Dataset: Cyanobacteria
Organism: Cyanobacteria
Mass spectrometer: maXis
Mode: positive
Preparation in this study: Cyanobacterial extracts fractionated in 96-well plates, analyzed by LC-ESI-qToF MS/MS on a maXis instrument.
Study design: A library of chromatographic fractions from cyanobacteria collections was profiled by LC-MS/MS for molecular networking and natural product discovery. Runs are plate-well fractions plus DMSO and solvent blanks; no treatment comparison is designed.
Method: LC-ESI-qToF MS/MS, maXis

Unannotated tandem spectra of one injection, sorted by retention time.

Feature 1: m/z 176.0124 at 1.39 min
[49.9086 103; 66.0193 82; 82.9779 71; 90.9820 78; 97.9946 695; 98.9947 94; 100.0789 68; 101.0028 421; 101.0189 195; 106.9999 471; 107.9947 199; 108.9938 91; 113.9633 80; 116.0030 119; 117.0089 103; 125.0077 110; 128.0141 62; 134.9547 155; 134.9812 94; 135.9936 69; 137.0011 999; 137.0237 75; 137.9969 140; 138.9994 123; 146.0086 261; 156.9579 80; 158.1170 64; 174.0585 62]

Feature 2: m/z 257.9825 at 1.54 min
[74.0115 50; 120.9621 49; 121.1000 48; 129.0927 54; 134.9556 497; 136.9282 51; 136.9637 58; 149.9539 67; 154.9249 56; 157.0851 49; 165.9728 55; 176.1126 51; 178.9464 999; 179.9624 116; 180.9440 158; 196.9559 313; 197.9678 79; 199.9504 50; 207.1883 54; 216.9235 59; 217.1397 71; 219.0944 72; 219.1291 54; 219.9790 53; 233.0070 55; 235.0408 53; 256.1962 49; 256.2656 79]

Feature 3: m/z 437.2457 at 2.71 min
[105.0717 611; 136.9284 688; 156.0966 433; 185.9558 477; 206.8994 444; 210.1124 444; 263.0883 477; 269.1237 544; 290.0081 588; 295.0729 444; 322.0065 488; 346.1312 455; 348.8543 466; 358.1003 533; 358.9708 488; 359.0952 577; 366.2701 455; 368.1388 488; 387.1194 522; 393.1101 500; 395.0065 511; 417.0941 466; 421.2095 633; 423.0823 566; 434.2697 455; 434.3027 466; 435.2324 999; 435.2389 888]

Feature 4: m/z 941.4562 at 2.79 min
[107.9655 666; 241.0745 823; 329.1409 701; 425.1591 649; 465.1885 823; 472.1642 771; 515.2121 701; 535.2531 649; 561.6885 649; 573.2804 841; 590.6895 736; 591.8218 736; 605.1870 666; 619.2795 666; 642.8380 649; 647.2710 631; 660.3058 701; 661.3370 788; 717.0646 736; 724.8132 701; 738.5950 631; 749.9102 754; 785.0182 666; 825.6694 788; 863.0262 999; 891.8716 964; 897.3899 666; 938.4849 683]

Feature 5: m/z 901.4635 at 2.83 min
[150.0917 335; 187.1213 270; 199.1057 402; 215.1183 681; 243.1116 999; 249.1195 141; 295.1686 194; 326.1508 521; 336.1432 146; 365.1810 428; 420.1914 687; 427.1959 138; 470.1954 160; 503.2302 200; 522.1293 149; 537.2774 166; 576.2930 228; 584.2501 189; 658.1119 141; 659.3295 197; 703.3448 357; 704.3564 281; 705.3488 267; 797.2673 144; 803.4439 141; 810.9871 166; 862.2321 144; 877.2578 146]

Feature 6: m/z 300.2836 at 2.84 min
[139.0416 457; 140.1453 999; 156.9877 327; 162.9667 681; 164.0706 448; 171.1248 741; 192.9931 353; 194.1283 387; 208.1662 327; 210.1581 336; 213.1578 345; 220.9837 370; 221.1104 379; 222.0086 387; 225.0048 379; 235.1720 379; 236.1099 345; 239.2303 370; 240.9843 370; 241.0500 336; 255.1096 422; 257.2494 345; 263.0909 387; 267.1221 362; 269.0676 370; 280.9219 534; 292.2590 345; 298.3192 448]

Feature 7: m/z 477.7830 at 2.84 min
[150.0896 884; 169.0975 756; 197.0816 794; 231.1129 653; 238.0681 769; 258.1051 666; 280.0553 666; 288.0991 615; 296.0068 640; 297.0178 717; 308.1291 986; 309.1176 653; 317.6563 666; 331.1120 743; 332.1304 743; 332.6856 794; 334.1489 666; 338.1283 999; 358.1296 705; 382.2158 628; 397.6682 769; 401.2442 628; 427.1562 628; 444.1581 666; 449.1045 743; 457.2049 653; 464.2917 820; 470.2021 820]

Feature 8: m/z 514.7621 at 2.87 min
[130.0509 153; 136.1096 160; 181.1300 123; 186.0912 142; 195.0708 144; 199.1073 595; 210.1321 123; 214.1323 114; 242.0195 429; 244.0159 290; 335.2097 115; 382.7180 168; 404.1878 114; 420.2682 119; 458.1838 191; 474.2081 115; 479.2043 521; 479.7048 229; 480.1374 155; 489.1858 179; 493.6905 150; 502.7277 999; 503.2337 251; 503.7291 496; 504.2351 245; 508.7265 142; 511.7355 117; 513.1552 128]

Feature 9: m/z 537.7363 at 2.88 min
[112.0849 668; 161.9234 358; 181.1301 547; 186.1481 358; 195.0731 364; 199.1081 655; 209.1263 560; 242.0168 749; 244.0152 999; 245.0236 587; 364.1432 783; 389.0969 364; 438.2399 661; 467.1913 364; 478.1328 371; 491.2238 392; 514.2082 513; 515.7817 405; 520.6944 526; 527.7227 695; 528.2268 513; 528.7162 581; 529.1423 385; 529.2171 385; 530.7617 385; 530.8560 364; 531.1357 378; 536.1378 378]

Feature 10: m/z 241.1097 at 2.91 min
[116.9658 33; 127.0357 33; 127.0723 43; 131.0858 33; 139.9820 34; 150.0368 39; 157.0352 43; 159.8510 36; 162.0325 36; 162.9741 563; 172.1052 33; 177.0542 32; 180.9838 131; 188.0512 35; 189.1609 32; 190.0955 35; 193.1010 33; 196.0437 32; 203.0127 48; 204.0690 34; 207.0594 34; 211.0564 35; 215.1238 35; 219.1386 35; 226.1842 52; 239.1243 52; 239.1563 103; 241.1058 999]

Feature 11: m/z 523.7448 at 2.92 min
[136.1125 109; 181.1343 180; 186.1469 140; 199.1053 401; 209.1289 96; 223.1171 105; 232.1269 88; 242.0167 336; 244.0137 274; 298.1544 81; 352.2111 101; 468.1971 81; 473.6999 88; 480.1246 110; 494.7172 122; 501.7049 91; 502.7284 263; 503.2292 199; 503.7303 299; 504.2259 150; 509.2169 193; 516.7295 763; 516.7829 100; 517.2269 674; 517.7271 999; 518.2244 622; 518.7278 111; 520.3257 87]

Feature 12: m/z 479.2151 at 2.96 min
[136.0820 440; 138.0485 370; 150.0903 999; 199.1105 349; 217.0784 370; 245.0978 433; 247.0416 349; 247.1386 363; 258.0987 349; 270.0811 370; 286.1234 384; 308.1301 740; 309.1321 461; 320.2017 356; 349.1219 412; 349.9889 377; 363.8134 677; 364.1363 426; 364.3299 384; 365.1281 391; 365.6607 356; 392.1595 363; 397.6649 391; 429.6813 433; 451.1659 440; 464.2587 356; 477.2428 496; 477.2903 412]

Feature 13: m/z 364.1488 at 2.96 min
[117.0909 675; 134.9768 675; 140.1635 737; 151.0773 699; 163.0992 887; 164.0658 724; 178.9636 724; 183.0577 762; 207.1495 687; 213.0762 699; 216.0797 749; 225.1336 799; 226.0842 662; 238.0624 675; 244.0121 999; 255.1114 675; 256.0915 699; 292.1064 675; 295.0938 675; 306.1461 687; 309.0432 687; 325.1194 849; 339.1352 699; 340.7939 787; 341.0989 675; 342.3314 712; 354.1190 712; 358.8123 849]

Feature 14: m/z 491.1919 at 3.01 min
[171.1108 115; 199.1089 492; 200.1128 69; 215.1216 104; 221.0906 60; 228.0008 303; 230.0003 234; 243.1127 93; 278.1095 85; 331.1541 73; 348.6910 341; 349.1878 372; 362.6851 192; 363.1831 161; 365.1834 132; 366.1794 70; 371.1078 61; 413.2672 63; 414.2698 62; 432.1651 62; 471.2932 88; 477.1827 71; 477.6851 101; 481.7406 69; 482.2639 89; 488.2986 999; 489.2238 72; 489.3021 523]

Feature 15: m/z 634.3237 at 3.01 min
[104.0743 80; 105.0716 94; 120.0882 76; 174.1122 133; 184.0971 139; 216.1374 88; 224.0464 257; 225.0529 99; 244.0694 71; 244.1356 217; 247.1243 69; 264.1616 135; 298.1217 90; 332.1618 82; 333.1640 79; 401.2090 72; 411.1160 80; 419.2468 91; 544.7214 91; 548.2991 101; 584.2652 86; 590.7683 86; 616.2996 999; 617.3029 454; 618.2079 111; 618.2994 434; 619.3085 141; 631.3187 95]

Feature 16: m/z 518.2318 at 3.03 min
[136.1123 306; 181.1329 214; 199.1076 999; 216.1383 220; 242.0204 533; 244.0183 722; 360.2076 248; 368.7215 387; 369.2213 327; 382.7188 507; 383.2200 565; 441.2215 233; 461.6940 209; 479.7004 285; 480.1354 233; 494.7129 345; 495.2050 269; 495.7156 402; 496.2087 285; 503.2242 570; 504.2244 254; 504.7259 583; 506.2414 274; 508.7075 238; 509.2130 243; 509.7091 452; 510.2126 251; 516.2824 228]

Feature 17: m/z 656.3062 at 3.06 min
[193.0872 116; 223.1103 121; 234.1539 110; 242.1008 165; 244.1241 108; 281.1491 116; 325.1356 999; 327.1561 149; 356.1553 105; 358.1889 123; 369.1357 138; 385.2025 110; 411.1987 112; 434.2197 123; 447.2173 123; 479.2111 171; 479.7242 134; 507.8534 123; 518.2403 105; 535.2635 387; 556.2134 110; 571.2472 138; 576.2399 141; 576.2779 136; 577.3247 108; 616.7338 112; 620.3212 191; 621.3063 193]

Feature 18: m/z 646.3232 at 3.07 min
[111.1215 78; 174.1006 81; 180.1021 75; 184.1017 165; 216.1349 115; 224.0482 152; 226.0449 116; 244.1296 402; 245.1406 77; 252.1152 78; 254.1278 102; 276.1587 231; 280.1081 165; 281.1136 87; 294.1779 81; 311.2230 89; 341.1427 86; 341.2456 75; 346.1604 80; 470.2641 81; 588.1731 89; 597.2727 83; 628.3021 999; 629.3012 402; 630.2999 353; 631.3022 135; 632.7816 81; 646.3204 116]

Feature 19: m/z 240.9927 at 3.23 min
[84.9602 78; 102.9947 98; 117.0691 98; 125.0944 122; 133.0274 80; 134.1039 96; 134.9765 96; 140.1420 94; 161.0989 80; 162.9724 999; 163.9699 82; 164.9747 54; 175.9409 84; 176.0518 116; 180.9831 181; 181.1237 72; 181.9890 108; 197.9235 78; 198.9862 82; 203.1036 148; 212.0898 98; 221.0991 124; 223.1428 78; 239.1262 526; 239.1656 82]

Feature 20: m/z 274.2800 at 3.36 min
[91.0554 444; 107.0225 444; 107.0856 407; 119.0889 527; 128.9546 407; 133.1031 435; 135.0388 444; 135.1164 500; 142.1245 472; 144.0946 435; 150.0975 463; 150.1414 398; 157.1048 481; 160.0672 472; 161.0970 685; 171.0413 435; 172.0527 453; 173.9716 398; 202.0777 463; 204.0573 398; 209.8002 500; 231.1710 407; 231.9870 416; 241.1177 444; 255.1546 453; 256.1162 481; 272.1370 999; 272.2959 796]

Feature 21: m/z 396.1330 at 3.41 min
[99.0009 267; 103.0600 303; 105.0705 999; 106.0758 502; 115.0146 262; 131.0860 262; 134.0951 256; 135.1017 303; 139.0309 398; 141.0480 675; 155.0837 277; 170.0713 303; 171.0718 398; 175.0107 256; 199.1523 262; 240.1059 298; 255.1200 262; 267.0935 267; 316.1992 309; 318.0580 288; 320.0706 418; 353.1835 340; 360.1429 262; 393.1992 330; 394.0268 471; 394.1178 361; 394.1548 549; 394.2101 513]

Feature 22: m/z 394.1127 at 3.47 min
[103.0535 109; 105.0703 959; 106.0797 117; 113.0431 128; 114.0207 109; 115.0153 128; 120.0489 121; 139.0288 114; 141.0451 804; 142.0500 124; 153.0466 109; 155.0662 138; 159.1197 109; 163.0042 114; 170.0730 999; 171.0580 114; 171.1172 128; 190.0297 124; 204.0349 176; 259.1259 128; 315.1926 226; 316.2008 221; 318.8638 119; 352.1365 114; 360.1469 171; 391.2108 133; 392.0256 174; 392.0941 202]

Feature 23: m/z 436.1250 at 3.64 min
[105.0701 112; 107.0867 86; 113.0242 126; 136.1175 209; 139.0278 117; 141.0462 106; 149.1340 109; 172.0904 251; 174.0896 153; 206.0283 129; 208.0237 86; 208.0654 934; 209.0681 206; 210.0627 561; 211.0645 140; 257.1502 83; 335.9725 92; 336.0638 87; 343.7250 83; 345.2062 83; 373.2122 93; 391.2084 89; 398.1351 104; 400.1139 87; 402.1308 93; 428.1780 98; 433.0973 128; 434.1184 999]

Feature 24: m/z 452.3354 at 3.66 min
[103.0555 218; 121.0884 137; 139.0308 495; 140.0309 223; 141.0296 371; 173.1461 166; 175.0047 329; 177.0048 218; 183.1384 185; 235.2032 261; 253.2170 189; 290.7042 166; 291.1691 216; 299.2062 846; 299.7117 311; 303.0371 149; 308.2121 750; 308.7185 378; 309.1738 999; 309.2122 200; 310.1766 311; 327.1871 365; 405.1978 320; 406.2025 275; 416.0788 261; 416.2974 137; 417.0800 171; 418.0688 394]

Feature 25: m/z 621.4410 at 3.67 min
[129.0770 41; 308.1369 54; 311.2203 65; 312.2245 60; 315.1899 390; 316.1935 77; 317.2101 46; 323.1792 69; 330.1534 42; 333.2022 999; 333.6523 44; 334.1498 41; 334.2019 219; 335.2221 122; 336.1508 52; 358.1526 56; 365.2001 41; 618.4432 41; 619.4078 70]

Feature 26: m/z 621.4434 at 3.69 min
[311.2155 128; 315.1908 451; 316.1940 68; 333.2029 999; 334.2049 165; 335.2184 141; 621.4349 59]

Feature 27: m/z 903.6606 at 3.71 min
[291.1635 42; 309.1729 314; 310.1740 51; 327.1853 257; 328.1877 120; 345.1955 92; 346.1972 51; 363.2059 101; 561.3809 98; 562.3923 51; 579.3926 449; 580.3928 119; 581.3976 50; 583.3829 47; 597.4025 292; 598.4067 90; 615.4152 999; 616.4164 413; 616.9006 41; 617.4210 94; 619.4135 79]

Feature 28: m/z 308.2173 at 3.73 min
[111.1140 52; 121.1026 49; 218.1988 40; 225.2215 97; 230.2436 52; 230.9618 65; 235.2053 135; 246.1556 49; 253.2160 158; 254.2219 89; 263.1830 42; 264.1703 54; 269.0839 47; 271.2250 42; 290.2006 915; 290.7027 392; 291.1697 59; 291.2059 79; 293.2066 268; 299.2061 999; 299.7079 294; 300.2093 73; 301.2017 59; 308.2138 110]

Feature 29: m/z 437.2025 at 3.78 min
[94.0693 452; 103.0517 339; 105.0684 470; 107.0741 291; 115.0174 399; 148.9636 303; 163.1592 327; 172.1038 303; 173.0909 381; 174.0838 446; 174.1044 470; 175.1182 303; 198.0483 309; 208.0485 285; 208.0702 434; 210.0770 600; 230.0211 291; 261.0968 333; 308.1162 309; 357.2112 357; 360.9221 274; 396.1026 440; 398.1022 636; 400.1153 279; 411.2893 297; 434.0874 999; 435.0889 535; 435.1842 321]

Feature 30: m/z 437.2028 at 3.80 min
[106.0767 180; 141.0564 139; 143.0425 214; 157.0522 141; 172.0698 194; 174.1024 312; 208.0639 153; 210.0673 445; 211.0865 212; 212.0764 246; 256.1064 132; 277.1413 125; 300.9154 173; 319.8337 169; 353.0921 125; 363.2238 125; 367.7249 135; 395.7131 137; 396.1058 402; 397.1080 166; 398.1046 862; 399.1068 157; 400.1033 235; 400.1505 251; 401.1476 180; 434.0863 999; 435.0851 424; 435.2632 125]
